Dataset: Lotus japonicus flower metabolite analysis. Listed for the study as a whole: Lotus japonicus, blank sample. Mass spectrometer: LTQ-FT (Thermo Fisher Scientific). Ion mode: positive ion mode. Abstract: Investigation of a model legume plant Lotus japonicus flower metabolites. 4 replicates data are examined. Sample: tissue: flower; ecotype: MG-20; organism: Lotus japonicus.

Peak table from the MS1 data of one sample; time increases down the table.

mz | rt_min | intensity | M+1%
410.952 | 5.09 | 4.0e4 | -
252.217 | 5.14 | 3.6e4 | -
333.159 | 5.16 | 4.5e4 | -
267.013 | 5.18 | 4.7e4 | -
249.206 | 5.18 | 3.7e4 | -
267.013 | 5.27 | 3.0e4 | -
242.000 | 5.28 | 6.1e4 | -
273.955 | 5.30 | 3.0e4 | -
239.967 | 5.30 | 2.6e4 | -
266.017 | 5.31 | 3.3e4 | -
317.181 | 5.32 | 4.0e4 | -
234.961 | 5.32 | 3.3e4 | -
301.950 | 5.33 | 1.9e4 | -
322.296 | 5.44 | 2.1e4 | -
267.236 | 5.46 | 2.2e4 | -
380.097 | 5.47 | 4.5e4 | -
373.031 | 5.49 | 2.7e4 | -
271.188 | 5.49 | 1.8e4 | -
298.993 | 5.51 | 3.7e4 | -
336.949 | 5.53 | 4.7e4 | -
410.987 | 5.53 | 2.6e4 | -
494.949 | 5.53 | 1.2e4 | -
206.886 | 5.54 | 5.4e4 | -
288.166 | 5.54 | 5.1e4 | -
504.874 | 5.54 | 2.4e4 | -
380.766 | 5.54 | 1.2e4 | -
420.911 | 5.55 | 3.9e4 | -
289.160 | 5.55 | 2.7e4 | -
710.755 | 5.57 | 1.5e4 | -
274.874 | 5.58 | 2.3e4 | -
245.115 | 5.58 | 6.0e4 | -
542.733 | 5.59 | 5.6e4 | -
376.808 | 5.59 | 4.1e4 | -
544.732 | 5.59 | 3.0e4 | -
628.693 | 5.59 | 2.1e4 | -
878.582 | 5.59 | 1.3e4 | -
626.694 | 5.60 | 4.5e4 | -
710.657 | 5.60 | 3.6e4 | -
460.769 | 5.60 | 3.0e4 | -
501.981 | 5.62 | 2.4e4 | -
